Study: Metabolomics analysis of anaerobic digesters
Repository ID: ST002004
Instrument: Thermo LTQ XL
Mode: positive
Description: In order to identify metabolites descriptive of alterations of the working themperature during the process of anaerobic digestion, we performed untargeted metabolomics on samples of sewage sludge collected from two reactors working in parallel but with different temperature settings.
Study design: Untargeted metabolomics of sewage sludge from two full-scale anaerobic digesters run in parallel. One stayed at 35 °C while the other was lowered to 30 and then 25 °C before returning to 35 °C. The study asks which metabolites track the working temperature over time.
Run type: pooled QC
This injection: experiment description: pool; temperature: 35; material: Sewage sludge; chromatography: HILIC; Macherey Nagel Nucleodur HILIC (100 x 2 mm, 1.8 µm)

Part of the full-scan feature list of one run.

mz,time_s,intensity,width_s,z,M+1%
59.060,5,1.8e5,7,-,-
268.096,6,1.1e4,18,-,-
60.044,7,2.7e5,6,-,-
164.110,7,1.8e5,20,-,-
112.896,12,9.4e3,17,-,-
60.044,14,2.8e5,6,-,-
59.060,14,1.6e5,7,-,-
325.073,16,1.3e4,4,-,-
64.015,17,2.4e5,11,-,-
59.060,17,1.9e5,7,-,-
165.113,17,8.5e3,5,-,-
171.149,19,1.1e5,30,-,-
440.903,21,1.3e4,4,-,-
277.960,22,5.4e4,24,-,-
281.862,22,1.0e4,9,-,-
260.933,23,1.7e5,18,-,-
180.976,23,2.5e4,13,-,-
262.929,24,2.1e4,17,-,-
358.240,24,1.9e4,6,1,24
118.086,24,8.5e3,5,-,-
268.103,25,1.3e5,9,1,10
330.209,25,1.1e5,6,1,16
344.225,25,6.2e4,6,1,12
316.194,25,3.0e4,6,1,16
198.922,25,1.2e4,11,-,-
351.138,25,8.6e3,5,-,-
59.060,26,1.7e5,11,-,-
149.022,29,1.9e4,19,-,-
60.044,31,3.5e5,21,-,-
292.905,31,1.6e4,24,-,-
279.955,31,8.4e3,18,-,-
59.060,32,1.8e5,6,-,-
164.110,32,1.6e5,20,1,4
427.377,32,3.0e4,6,1,36
536.436,33,4.2e4,7,1,46
408.931,34,1.1e4,11,-,-
133.027,35,3.0e4,6,-,-
270.279,35,9.3e3,6,-,-
264.159,35,8.2e3,4,-,-
245.988,36,1.5e4,11,-,-
372.274,36,1.3e4,5,-,-
308.170,37,3.2e4,5,-,-
228.961,37,2.3e4,9,-,-
333.300,37,2.0e4,6,1,24
364.342,37,1.0e4,8,-,-
60.044,38,3.0e5,7,-,-
568.564,38,2.5e4,8,1,29
291.143,38,1.9e4,4,-,-
286.143,38,1.1e4,5,-,-
319.283,38,1.1e4,6,-,-
227.127,38,1.1e4,12,-,-
415.211,39,4.0e4,4,-,-
540.534,39,3.1e4,4,1,30
350.326,39,2.1e4,8,1,21
554.549,39,1.9e4,5,1,32
101.070,39,1.7e4,22,-,-
249.206,39,1.7e4,6,-,-
336.311,39,1.4e4,5,-,-
377.325,39,1.4e4,10,-,-
526.517,39,1.2e4,7,-,-
371.298,39,8.9e3,13,-,-
228.232,39,8.8e3,6,-,-
247.153,39,8.1e3,6,-,-
432.237,40,5.5e4,4,1,22
235.154,40,3.3e4,5,-,-
216.159,40,3.0e4,4,-,-
394.353,40,2.2e4,7,1,26
357.311,40,1.7e4,5,-,-
293.195,40,1.7e4,5,-,-
124.087,40,1.4e4,8,-,-
233.174,40,1.2e4,8,-,-
276.180,40,1.1e4,6,-,-
404.206,41,2.5e5,4,1,16
387.180,41,2.2e5,4,1,20
474.248,41,1.7e4,5,-,-
445.232,41,1.6e4,4,-,-
291.216,41,1.2e4,5,-,-
425.135,41,1.1e4,4,-,-
366.284,41,1.1e4,4,-,-
408.368,41,1.0e4,8,-,-
264.180,41,1.0e4,8,-,-
380.337,42,1.2e4,7,-,-
322.222,42,9.5e3,7,-,-
228.195,43,7.5e4,5,-,-
258.242,43,6.5e4,5,-,-
570.544,43,4.2e4,4,1,42
584.559,43,3.5e4,4,1,49
221.174,43,3.3e4,5,-,-
81.987,43,2.2e4,7,-,-
556.528,43,2.1e4,4,-,-
149.022,43,9.5e3,6,-,-
598.575,43,8.1e3,4,-,-
274.037,43,7.8e3,13,-,-
207.159,44,3.4e5,3,1,6
458.347,44,2.5e4,7,-,-
333.205,44,1.1e4,3,-,-
298.274,44,8.0e3,5,-,-
243.170,45,6.5e4,4,-,-
224.185,45,5.4e4,4,-,-
191.127,45,5.2e4,3,-,-
208.154,45,3.5e4,4,-,-
438.379,45,3.1e4,4,-,-
266.196,45,1.9e4,5,-,-
245.114,45,1.2e4,4,-,-
279.216,45,1.2e4,5,-,-
482.367,45,9.4e3,4,-,-
60.044,46,3.4e5,6,-,-
144.982,46,2.5e5,5,1,2
324.238,46,9.2e4,5,-,-
231.159,46,8.1e4,6,-,-
159.043,46,7.0e4,8,-,-
382.280,46,6.9e4,6,1,18
249.169,46,5.3e4,5,-,-
440.321,46,5.2e4,5,-,-
498.363,46,4.8e4,6,-,-
142.016,46,2.9e4,6,-,-
227.164,46,1.8e4,5,-,-
452.393,46,1.5e4,10,-,-
173.117,46,1.4e4,5,-,-
310.222,46,8.2e3,7,-,-
225.148,46,7.9e3,10,-,-
172.133,47,6.3e4,5,-,-
115.075,47,2.8e4,6,-,-
502.373,47,2.3e4,3,-,-
193.143,48,3.2e5,5,-,-
442.337,48,1.8e5,3,-,-
500.379,48,1.6e5,3,-,-
384.295,48,1.5e5,3,-,-
295.227,48,1.2e5,3,-,-
367.269,48,1.0e5,3,-,-
297.242,48,9.8e4,5,-,-
237.169,48,8.2e4,3,-,-
210.170,48,5.6e4,10,-,-
482.404,48,3.1e4,5,-,-
468.389,48,2.4e4,3,-,-
309.206,48,2.1e4,5,-,-
272.258,48,1.9e5,4,1,16
556.404,48,8.6e4,4,2,39
215.175,48,7.7e4,3,-,-
244.191,48,6.0e4,4,-,-
614.446,48,5.4e4,5,2,43
672.489,48,5.2e4,4,-,-
516.373,48,4.8e4,4,-,-
400.290,48,4.4e4,4,-,-
284.222,48,4.4e4,4,-,-
674.507,48,4.3e4,3,-,-
114.091,48,3.8e4,9,-,-
458.332,48,3.8e4,4,-,-
356.264,48,3.6e4,3,-,-
512.416,48,3.3e4,4,-,-
223.154,48,3.2e4,3,-,-
527.885,48,3.0e4,3,-,-
66.149,48,1.6e4,6,-,-
118.086,48,1.6e4,4,-,-
540.445,48,1.6e4,5,-,-
246.206,48,1.3e4,18,-,-
179.127,48,1.2e4,6,-,-
194.642,48,1.1e4,16,-,-
258.242,49,1.4e5,4,1,14
288.253,49,7.0e4,5,-,-
300.289,49,5.9e4,5,-,-
585.425,49,3.4e4,4,2,110
268.097,49,2.1e4,4,-,-
342.248,49,1.9e4,4,-,-
372.259,49,1.7e4,5,-,-
572.401,49,1.3e4,4,-,-
242.175,49,1.3e4,5,-,-
286.121,49,1.0e4,12,-,-
368.263,49,9.8e3,8,-,-
181.028,49,8.6e3,5,-,-
406.202,50,3.0e5,4,1,19
324.069,50,4.9e4,5,-,-
101.070,50,2.3e4,16,-,-
316.211,51,1.7e4,4,-,-
358.368,52,3.0e4,9,-,-
209.138,52,9.9e3,36,-,-
81.044,52,8.4e3,21,-,-
286.108,52,8.0e3,7,-,-
165.109,53,2.6e4,11,-,-
118.086,53,1.9e4,12,-,-
356.352,53,1.7e4,8,1,39
123.091,54,1.3e5,10,-,-
130.158,54,8.5e4,22,1,8
124.086,54,3.4e4,13,-,-
330.336,54,2.5e4,8,-,-
227.175,55,6.0e4,5,-,-
334.295,56,1.1e4,8,-,-
344.227,57,9.7e3,11,-,-
328.321,57,1.7e4,9,-,-
165.113,58,2.0e4,7,-,-
164.106,58,8.0e3,7,-,-
79.989,59,1.7e5,8,-,-
144.047,59,7.8e3,11,-,-
151.096,60,1.1e5,4,-,-
74.096,60,1.1e5,39,-,-
302.305,60,2.5e4,9,1,25
81.988,60,1.3e4,13,-,-
372.347,60,8.2e3,8,-,-
83.060,61,5.5e4,18,-,-
118.086,61,9.2e3,8,-,-
